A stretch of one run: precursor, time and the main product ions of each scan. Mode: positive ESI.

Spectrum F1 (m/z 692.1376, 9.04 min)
mz,intensity
87.051,41
89.066,39
115.083,36
117.097,100
133.092,57
157.127,42
175.138,81
177.117,34
233.180,35
389.254,36
447.297,47
505.337,42
689.116,41
689.454,45

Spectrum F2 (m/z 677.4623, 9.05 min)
mz,intensity
89.067,42
99.087,32
115.081,39
117.098,87
133.091,38
175.138,44
233.179,33
389.252,41
505.334,32
507.315,33
623.400,30
674.112,61
674.446,100
674.779,32

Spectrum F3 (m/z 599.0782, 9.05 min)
mz,intensity
99.087,38
115.081,39
117.097,100
175.139,61
233.177,35
331.214,36
371.244,36
389.255,86
447.297,79
505.334,47
563.377,51
595.364,53
596.064,50
596.389,63

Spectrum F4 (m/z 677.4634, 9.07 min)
mz,intensity
87.051,44
89.066,53
99.085,28
117.097,100
133.091,61
175.138,55
177.117,28
233.178,29
447.292,36
505.332,28
535.347,28
674.109,29
674.442,56
674.774,35

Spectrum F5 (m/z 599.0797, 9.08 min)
mz,intensity
117.098,94
157.127,47
175.139,63
313.199,57
363.204,37
389.253,82
421.245,43
447.294,100
483.313,46
505.337,63
563.374,45
595.366,61
595.711,37
596.382,73

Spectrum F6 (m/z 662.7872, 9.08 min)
mz,intensity
117.097,88
133.091,69
157.127,32
175.138,69
177.117,51
255.163,30
389.250,35
447.290,48
463.283,31
505.331,39
659.438,76
659.764,100
660.107,77
660.435,33

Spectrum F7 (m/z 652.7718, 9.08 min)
mz,intensity
81.039,7
117.097,18
133.092,8
175.136,10
233.179,11
389.247,8
407.195,7
447.295,10
505.338,12
649.428,65
649.764,100
650.094,55
650.430,25
650.734,11

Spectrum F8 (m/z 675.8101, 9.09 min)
mz,intensity
117.097,100
133.092,93
157.129,43
175.138,85
177.117,48
233.180,71
389.255,70
433.275,59
447.295,71
505.335,72
563.372,44
673.425,64
673.769,68
674.106,80

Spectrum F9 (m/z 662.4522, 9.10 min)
mz,intensity
87.051,43
89.067,50
99.088,49
117.097,100
133.092,66
157.128,38
175.138,90
177.118,45
389.252,40
447.294,40
505.332,34
659.433,79
659.765,77
660.107,35

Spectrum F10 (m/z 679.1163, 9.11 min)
mz,intensity
89.067,6
117.097,14
133.091,5
144.083,4
175.138,9
389.253,9
447.291,8
505.333,10
563.373,6
621.420,7
655.386,6
677.080,6
677.420,8
679.113,100

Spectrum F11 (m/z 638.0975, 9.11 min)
mz,intensity
87.050,29
103.046,12
117.095,39
133.094,18
157.128,16
175.138,17
389.250,20
447.295,25
505.339,17
563.376,11
634.751,93
635.089,100
635.424,60
635.758,31

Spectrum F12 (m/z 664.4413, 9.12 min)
mz,intensity
117.097,11
133.091,7
175.139,6
177.117,5
389.252,10
447.294,8
491.310,5
505.333,8
563.375,6
611.358,5
621.417,7
661.417,5
662.423,5
664.441,100

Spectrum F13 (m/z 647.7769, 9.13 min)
mz,intensity
89.066,43
99.088,61
115.081,37
117.097,100
133.091,50
157.129,58
175.138,50
233.178,53
389.248,57
447.293,48
505.334,47
644.755,87
645.093,94
645.424,70

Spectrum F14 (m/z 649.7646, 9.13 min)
mz,intensity
99.087,6
117.097,12
175.138,8
177.118,7
389.247,10
433.276,5
447.290,8
505.336,10
563.374,8
621.418,5
646.743,6
647.083,7
647.425,8
649.763,100

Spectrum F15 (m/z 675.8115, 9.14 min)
mz,intensity
117.097,22
133.092,13
157.125,11
175.138,15
389.251,17
447.291,23
481.263,13
505.334,20
563.378,19
621.411,11
655.382,14
673.435,73
673.772,100
674.105,75

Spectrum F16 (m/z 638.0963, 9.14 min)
mz,intensity
87.051,11
89.065,5
115.082,5
117.098,8
157.127,5
175.138,9
389.249,6
447.292,9
505.334,5
634.752,66
635.089,100
635.423,49
635.756,27
636.082,9

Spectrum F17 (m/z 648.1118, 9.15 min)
mz,intensity
87.050,35
89.066,36
117.097,100
133.092,49
157.129,49
175.137,53
177.117,40
389.253,72
447.293,65
505.335,73
563.372,57
621.418,37
644.755,36
645.088,45

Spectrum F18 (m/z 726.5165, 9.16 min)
mz,intensity
99.087,33
115.081,34
117.097,100
133.092,34
157.127,45
175.137,85
186.128,38
233.178,35
389.252,61
447.295,70
505.336,58
563.378,46
621.422,37
679.455,33

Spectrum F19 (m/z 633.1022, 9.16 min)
mz,intensity
87.052,55
89.067,50
117.098,85
133.091,67
157.129,46
175.137,65
177.117,42
389.251,63
447.291,84
505.331,61
563.379,67
630.082,100
630.410,90
630.752,49

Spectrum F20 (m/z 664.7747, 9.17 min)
mz,intensity
87.051,9
117.097,19
133.092,12
175.139,16
233.179,8
389.255,15
437.235,9
447.293,16
491.303,11
505.336,16
563.378,16
611.369,8
621.420,11
664.774,100

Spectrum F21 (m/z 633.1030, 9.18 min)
mz,intensity
89.067,53
117.097,100
133.092,59
175.137,92
177.118,39
233.181,39
313.204,39
389.253,74
447.291,92
505.336,65
563.374,42
621.415,54
630.080,51
630.419,73

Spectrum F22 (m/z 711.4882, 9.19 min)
mz,intensity
89.067,42
99.087,34
115.081,28
117.097,100
133.092,42
157.129,41
175.138,59
177.118,29
463.287,21
637.413,23
653.429,25
708.126,52
708.469,88
708.800,38

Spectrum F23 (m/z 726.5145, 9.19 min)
mz,intensity
99.088,30
117.098,100
133.092,52
157.126,33
175.138,87
177.118,31
186.130,32
233.179,47
389.253,57
447.296,67
505.341,47
563.377,45
621.421,49
679.462,36

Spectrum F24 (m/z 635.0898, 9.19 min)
mz,intensity
87.051,5
117.098,12
175.138,10
313.201,5
331.211,5
389.249,10
447.295,13
505.331,11
506.336,6
563.373,7
621.417,6
632.157,5
632.405,9
635.089,100

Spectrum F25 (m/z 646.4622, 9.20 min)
mz,intensity
117.097,42
175.139,24
233.179,16
389.253,38
393.211,25
447.295,44
505.337,34
563.377,21
567.339,16
621.423,19
643.415,18
644.085,94
644.421,100
644.756,74

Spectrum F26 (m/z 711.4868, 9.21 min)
mz,intensity
87.051,36
89.067,36
99.087,54
115.082,43
117.097,100
133.092,80
144.082,34
157.128,48
175.139,64
177.119,41
707.795,36
708.134,75
708.466,72
709.475,36

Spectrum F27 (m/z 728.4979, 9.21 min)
mz,intensity
99.087,5
117.097,13
133.093,4
175.138,7
233.178,5
389.252,7
447.295,9
505.335,10
506.337,4
563.380,5
621.419,6
679.457,4
726.792,5
728.498,100

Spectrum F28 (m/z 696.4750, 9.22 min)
mz,intensity
99.087,43
115.082,29
117.097,71
133.093,50
175.137,56
177.117,35
233.178,32
389.252,25
505.331,25
593.386,27
693.456,100
693.789,85
694.124,55
694.461,40

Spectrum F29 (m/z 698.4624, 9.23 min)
mz,intensity
87.051,6
89.067,6
99.088,8
115.081,5
117.098,10
133.092,13
157.129,6
175.136,9
177.117,7
377.220,5
505.334,5
695.443,9
695.775,5
698.462,100

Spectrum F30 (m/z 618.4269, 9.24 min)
mz,intensity
115.082,41
117.098,100
133.092,40
175.138,54
305.159,44
313.203,59
363.202,45
389.254,63
447.295,97
505.339,79
563.376,57
615.068,62
615.403,62
615.738,40

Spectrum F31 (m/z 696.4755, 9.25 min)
mz,intensity
89.067,37
99.087,36
115.081,39
117.097,67
133.092,60
157.130,31
175.138,100
177.118,42
233.178,37
447.289,30
505.333,30
693.456,44
693.790,50
694.122,37

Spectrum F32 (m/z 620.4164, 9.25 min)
mz,intensity
87.052,4
117.098,8
133.091,4
175.137,7
313.204,5
331.214,8
371.241,4
389.255,10
447.297,10
505.337,10
512.326,4
563.376,9
595.366,5
620.414,100

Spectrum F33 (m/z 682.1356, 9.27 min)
mz,intensity
89.067,40
115.082,39
117.097,75
133.092,86
157.128,42
175.139,80
177.117,58
233.179,43
389.254,37
447.293,62
678.783,75
679.116,100
679.449,85
679.688,37

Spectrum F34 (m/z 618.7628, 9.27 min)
mz,intensity
115.082,31
117.098,64
133.091,48
175.140,50
233.178,36
313.203,47
331.212,31
389.254,54
447.298,78
505.339,60
563.377,56
595.372,32
615.405,100
615.737,58

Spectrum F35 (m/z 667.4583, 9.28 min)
mz,intensity
87.051,40
99.087,21
115.083,26
117.097,47
133.092,28
157.129,23
175.139,37
233.179,29
447.291,21
664.107,57
664.442,100
664.771,56
665.110,24
665.441,26

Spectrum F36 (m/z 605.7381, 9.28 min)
mz,intensity
117.098,8
175.137,9
313.205,6
389.255,11
435.257,5
447.298,15
448.298,6
461.295,5
490.320,7
505.340,10
551.342,7
563.378,7
603.413,10
605.739,100

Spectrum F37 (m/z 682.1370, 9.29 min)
mz,intensity
99.087,41
117.097,100
133.091,75
175.137,62
177.119,45
233.178,41
389.252,69
447.296,53
505.333,52
563.378,48
621.421,47
678.779,49
679.113,53
679.452,73

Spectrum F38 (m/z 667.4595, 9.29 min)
mz,intensity
87.051,45
89.066,34
115.082,33
117.097,69
133.092,65
157.128,44
175.138,63
177.117,33
233.178,31
447.294,38
505.331,34
664.104,80
664.439,100
664.778,59

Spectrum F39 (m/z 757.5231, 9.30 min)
mz,intensity
117.097,11
133.092,4
157.127,4
175.138,8
186.130,4
233.179,6
389.253,7
447.295,9
505.335,9
563.380,8
621.420,5
679.462,5
737.500,5
757.522,100

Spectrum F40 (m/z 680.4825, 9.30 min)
mz,intensity
117.097,93
133.092,52
157.128,33
175.139,71
389.252,45
447.294,57
505.335,44
549.358,32
563.377,42
621.417,33
677.411,47
678.107,88
678.441,100
678.779,85

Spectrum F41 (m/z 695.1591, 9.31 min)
mz,intensity
115.081,11
117.098,25
175.139,25
313.203,12
389.251,19
447.293,29
505.333,16
563.379,14
621.421,16
669.113,15
669.447,13
692.784,94
693.120,100
693.455,79

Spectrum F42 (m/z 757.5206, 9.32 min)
mz,intensity
117.097,10
157.110,4
157.127,4
175.138,8
186.129,5
233.178,5
389.254,8
447.296,11
505.335,8
563.377,8
621.415,6
679.461,6
737.505,4
757.520,100

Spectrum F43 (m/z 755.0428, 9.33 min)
mz,intensity
115.082,33
117.097,100
157.128,39
175.138,73
186.129,34
233.178,54
389.252,60
447.294,69
505.336,62
563.379,66
621.416,43
679.463,45
737.499,33
751.820,33

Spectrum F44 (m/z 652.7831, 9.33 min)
mz,intensity
87.051,35
99.087,43
115.082,33
117.097,88
133.093,52
175.139,68
389.251,42
447.293,43
505.331,45
621.417,31
649.428,88
649.764,100
650.099,76
650.437,31

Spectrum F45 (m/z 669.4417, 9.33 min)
mz,intensity
87.051,8
99.087,8
117.097,13
133.092,6
175.139,7
389.253,13
393.211,5
440.270,5
447.294,14
498.311,5
505.334,10
563.376,11
621.417,8
669.443,100

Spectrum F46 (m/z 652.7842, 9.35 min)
mz,intensity
87.051,43
89.067,40
115.082,46
117.097,100
133.092,61
175.138,90
389.252,65
447.293,67
505.330,64
563.373,58
621.418,40
649.428,65
649.759,55
650.094,46

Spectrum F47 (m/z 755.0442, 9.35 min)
mz,intensity
99.087,32
115.081,42
117.097,100
133.092,31
157.128,34
175.137,80
233.178,56
389.254,59
447.295,64
505.336,65
563.379,68
621.421,56
679.460,41
737.505,37

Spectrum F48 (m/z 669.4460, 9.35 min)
mz,intensity
99.087,8
117.097,16
133.093,8
175.140,7
313.201,6
389.255,11
447.295,15
469.293,6
505.336,14
527.332,5
563.381,10
621.418,8
625.387,5
669.444,100

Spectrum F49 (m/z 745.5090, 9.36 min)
mz,intensity
87.051,31
99.087,49
115.082,36
117.097,100
133.091,53
157.127,40
175.138,77
233.179,39
389.252,33
447.294,46
505.334,31
563.376,28
742.156,38
742.491,39

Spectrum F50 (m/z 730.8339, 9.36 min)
mz,intensity
87.051,33
99.086,56
115.082,32
117.098,78
133.091,59
157.127,38
175.138,52
177.117,31
727.142,34
727.478,100
727.809,86
728.146,58
728.492,96
729.003,53

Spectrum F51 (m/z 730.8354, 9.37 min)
mz,intensity
99.087,57
115.081,34
117.098,84
133.093,56
157.128,40
175.138,63
177.117,45
233.179,35
727.145,36
727.480,100
727.814,93
728.154,43
728.495,73
729.002,48

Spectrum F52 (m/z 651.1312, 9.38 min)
mz,intensity
117.097,63
133.093,26
175.138,48
331.206,26
349.189,24
389.251,47
447.293,52
505.336,46
563.374,39
621.418,29
639.396,26
648.757,100
649.090,79
649.425,83

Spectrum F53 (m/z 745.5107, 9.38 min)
mz,intensity
99.087,36
115.082,39
117.097,100
133.091,53
144.083,35
157.128,46
175.139,56
389.255,36
447.294,54
505.336,34
621.418,36
741.817,61
742.154,71
742.489,60

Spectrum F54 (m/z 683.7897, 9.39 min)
mz,intensity
89.066,6
117.097,15
133.094,7
175.138,11
233.177,6
389.252,8
447.295,18
505.334,11
520.327,6
563.377,11
621.421,9
679.462,8
682.088,6
683.786,100

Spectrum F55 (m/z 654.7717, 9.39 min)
mz,intensity
117.097,15
133.092,8
175.137,9
233.178,8
349.187,6
389.251,19
407.228,7
447.293,17
476.298,8
505.336,17
563.375,14
621.420,8
639.396,8
654.771,100

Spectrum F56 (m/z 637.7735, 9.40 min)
mz,intensity
99.087,43
117.098,100
233.178,46
389.253,71
447.295,88
505.335,54
563.379,55
595.368,39
634.415,52
634.753,48
635.084,54
635.414,71
635.666,52
635.912,59

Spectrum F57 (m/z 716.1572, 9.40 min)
mz,intensity
87.051,30
89.067,42
99.087,43
115.081,42
117.097,88
133.092,49
144.084,27
157.129,53
175.137,61
177.117,46
712.469,41
712.804,59
713.141,100
713.473,70

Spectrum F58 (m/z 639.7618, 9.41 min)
mz,intensity
117.097,14
133.092,5
175.138,8
363.202,4
389.251,8
447.293,12
454.289,5
483.306,6
505.338,9
512.327,5
563.376,8
595.369,5
621.417,6
639.761,100

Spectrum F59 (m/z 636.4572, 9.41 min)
mz,intensity
117.097,54
133.091,31
175.137,41
331.213,35
363.204,27
389.253,46
447.293,56
483.304,31
505.334,49
563.375,55
621.417,27
634.082,58
634.419,100
634.754,65

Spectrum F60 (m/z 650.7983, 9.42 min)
mz,intensity
115.081,11
117.097,22
175.137,16
233.178,12
389.251,17
447.292,24
505.332,33
523.312,10
563.373,17
621.416,16
625.418,12
639.396,11
648.758,100
649.092,94

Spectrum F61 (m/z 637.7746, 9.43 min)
mz,intensity
99.087,33
117.097,80
175.138,52
313.202,34
389.254,66
447.294,100
505.338,71
563.378,64
621.414,52
634.417,91
634.752,95
635.086,65
635.414,63
635.661,57

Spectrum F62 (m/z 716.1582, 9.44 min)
mz,intensity
99.087,60
117.098,100
133.091,73
144.082,37
157.127,54
175.140,71
313.203,35
389.249,38
447.293,48
505.333,38
712.466,76
712.801,99
713.136,81
713.465,62

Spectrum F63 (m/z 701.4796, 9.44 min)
mz,intensity
99.087,9
115.082,11
117.097,30
133.092,14
157.128,12
175.138,15
177.118,11
233.179,9
698.124,16
698.456,100
698.799,12
698.956,52
699.459,33
699.962,10

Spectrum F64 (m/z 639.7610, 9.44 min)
mz,intensity
89.067,6
117.097,11
157.128,5
175.139,8
313.201,5
389.255,12
447.295,16
454.286,5
483.309,5
505.339,11
512.330,6
563.379,8
621.417,8
639.762,100

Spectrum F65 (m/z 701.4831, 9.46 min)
mz,intensity
99.088,14
115.081,13
117.098,29
133.092,15
175.138,22
447.295,16
505.336,13
621.415,10
698.126,20
698.456,100
698.799,15
698.958,52
699.458,29
699.963,11

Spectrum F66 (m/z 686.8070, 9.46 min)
mz,intensity
87.050,24
89.067,24
99.087,27
115.082,26
117.096,48
133.090,35
175.140,44
233.180,25
447.296,24
683.446,72
683.789,100
684.116,51
684.454,27
685.216,26

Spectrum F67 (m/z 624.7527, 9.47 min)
mz,intensity
99.087,6
117.098,12
175.139,6
233.180,5
319.174,4
389.255,9
447.295,12
490.312,5
493.302,4
505.338,8
563.377,9
609.381,6
621.417,8
624.752,100

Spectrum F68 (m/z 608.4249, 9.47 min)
mz,intensity
117.098,58
175.139,61
233.178,35
389.253,92
391.233,38
410.263,42
447.295,100
449.274,30
505.337,68
563.375,56
565.357,29
605.070,40
605.405,61
605.744,41

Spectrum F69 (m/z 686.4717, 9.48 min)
mz,intensity
87.051,29
99.087,41
117.097,80
133.091,38
157.128,33
175.139,56
177.118,29
233.178,28
447.294,35
505.336,36
683.108,35
683.447,100
683.784,78
684.122,46

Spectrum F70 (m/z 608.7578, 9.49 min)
mz,intensity
115.081,28
117.097,58
157.128,44
175.138,59
233.180,33
313.201,32
333.191,30
389.253,91
391.231,35
447.294,100
449.275,30
505.338,73
563.376,57
565.360,28

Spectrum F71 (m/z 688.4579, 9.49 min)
mz,intensity
89.067,4
99.087,5
117.097,10
133.091,6
157.128,5
175.139,5
233.179,4
389.252,6
447.294,8
505.332,7
563.374,5
621.418,5
685.451,5
688.458,100

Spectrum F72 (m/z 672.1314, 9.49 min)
mz,intensity
89.067,25
99.087,23
115.081,31
117.096,55
133.091,37
175.139,50
447.293,26
505.332,24
593.387,24
668.776,69
669.112,100
669.439,89
669.932,40
670.435,22

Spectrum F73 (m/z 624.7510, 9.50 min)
mz,intensity
117.096,9
133.092,6
175.138,7
233.179,5
313.205,6
389.257,10
447.295,14
461.290,5
505.339,9
551.339,5
563.379,8
609.386,5
621.418,9
624.751,100

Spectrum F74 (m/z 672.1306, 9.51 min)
mz,intensity
99.087,38
117.097,100
133.092,40
157.129,39
175.138,62
177.117,38
233.178,36
389.251,55
447.291,53
505.335,53
668.779,63
669.109,98
669.442,99
669.933,50

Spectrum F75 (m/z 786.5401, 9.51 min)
mz,intensity
117.097,8
157.109,4
157.128,3
175.137,6
186.129,4
233.179,3
389.253,7
447.294,8
505.337,8
563.377,8
621.418,6
679.461,6
737.501,4
786.541,100

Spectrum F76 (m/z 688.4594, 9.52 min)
mz,intensity
117.097,11
133.093,5
157.128,4
175.138,8
389.252,8
393.213,5
447.295,10
505.334,9
527.332,5
563.375,7
621.417,6
679.461,6
683.418,5
688.457,100

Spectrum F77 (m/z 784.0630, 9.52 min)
mz,intensity
117.097,32
175.138,32
186.128,18
233.178,18
389.254,25
447.294,31
505.338,27
563.376,24
621.420,24
679.461,19
780.848,88
781.184,100
781.517,74
781.853,35

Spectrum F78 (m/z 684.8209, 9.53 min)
mz,intensity
117.097,45
133.092,17
157.127,15
175.138,28
389.250,23
393.214,16
447.292,26
505.337,28
563.377,28
621.418,21
659.108,21
679.460,22
682.778,81
683.116,100

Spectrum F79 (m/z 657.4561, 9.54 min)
mz,intensity
99.087,29
117.097,91
133.091,49
157.127,27
175.138,46
233.180,33
313.203,28
389.253,36
447.297,51
505.335,42
563.373,32
654.103,60
654.435,100
654.774,57

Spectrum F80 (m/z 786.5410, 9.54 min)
mz,intensity
117.097,6
157.109,4
157.126,3
175.138,7
186.129,5
233.178,4
389.253,7
447.294,8
505.336,8
563.378,7
621.420,6
679.460,5
737.500,5
786.542,100

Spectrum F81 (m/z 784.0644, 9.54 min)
mz,intensity
117.097,30
175.138,31
389.251,21
447.296,31
505.336,28
563.376,25
621.419,19
679.462,18
737.503,18
780.850,76
781.183,100
781.518,77
781.853,33
782.185,17

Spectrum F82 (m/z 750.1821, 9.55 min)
mz,intensity
87.051,41
89.068,34
99.088,38
115.082,34
117.097,100
133.091,60
157.129,39
175.138,79
177.117,35
233.179,46
746.487,53
746.827,88
747.158,67
747.495,34

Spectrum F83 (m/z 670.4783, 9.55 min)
mz,intensity
115.082,16
117.097,37
175.139,36
233.181,16
389.250,30
447.290,54
505.333,36
563.375,36
621.419,34
639.393,16
667.411,25
668.104,78
668.438,100
668.772,70

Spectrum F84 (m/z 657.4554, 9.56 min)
mz,intensity
115.081,39
117.097,100
133.091,36
157.127,36
175.138,59
177.119,40
233.179,37
389.254,64
447.293,91
505.335,79
563.376,52
621.417,40
654.104,45
654.429,59

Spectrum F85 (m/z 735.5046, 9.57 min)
mz,intensity
87.052,34
99.087,42
115.082,33
117.097,82
133.091,71
157.128,39
175.137,62
177.116,31
233.179,34
623.395,26
731.812,26
732.151,88
732.486,100
732.817,55

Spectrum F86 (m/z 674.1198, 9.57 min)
mz,intensity
117.097,16
175.138,10
233.180,6
313.202,7
349.184,8
371.242,6
380.247,5
389.252,14
447.291,18
505.331,19
563.371,10
621.418,12
639.389,6
674.117,100

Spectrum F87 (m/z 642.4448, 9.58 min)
mz,intensity
99.087,35
117.097,41
157.128,29
175.139,28
389.254,38
447.293,42
505.336,35
638.916,44
639.162,50
639.420,100
639.761,53
640.095,25
640.413,43
640.911,26

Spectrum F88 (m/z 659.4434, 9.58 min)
mz,intensity
117.097,14
133.092,8
157.109,6
175.138,13
313.200,8
363.202,6
389.253,13
447.293,15
483.305,7
505.334,12
512.328,7
563.376,14
621.420,9
659.442,100

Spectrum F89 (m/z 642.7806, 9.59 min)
mz,intensity
99.087,38
117.097,71
133.090,36
157.127,43
175.138,58
389.253,52
447.294,68
505.336,65
563.380,41
621.417,50
639.168,33
639.422,100
639.757,37
640.415,43

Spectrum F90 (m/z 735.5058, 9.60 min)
mz,intensity
89.067,36
99.087,49
115.082,42
117.097,78
133.092,63
157.129,46
175.138,65
177.117,40
233.179,36
563.375,27
731.814,47
732.149,100
732.486,76
732.817,40

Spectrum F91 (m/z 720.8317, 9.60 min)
mz,intensity
87.051,46
99.087,51
115.081,24
117.097,100
133.091,44
157.127,35
175.138,56
177.118,24
405.249,24
447.289,23
717.477,80
717.809,85
718.138,58
718.479,27

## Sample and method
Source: Mus musculus
MS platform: impact
Preparation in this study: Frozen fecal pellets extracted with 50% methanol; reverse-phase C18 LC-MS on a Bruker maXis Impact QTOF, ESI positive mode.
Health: Chagas disease (infected)
Time: day 3 post-infection
Method: LC-MS C18 positive ESI, maXis Impact
Treatment: Trypanosoma cruzi infection (CL+Luc)
Material: feces
Infection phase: post
Extract: 50% methanol
Latitude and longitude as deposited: 32.84 N, 117.26 W
Repository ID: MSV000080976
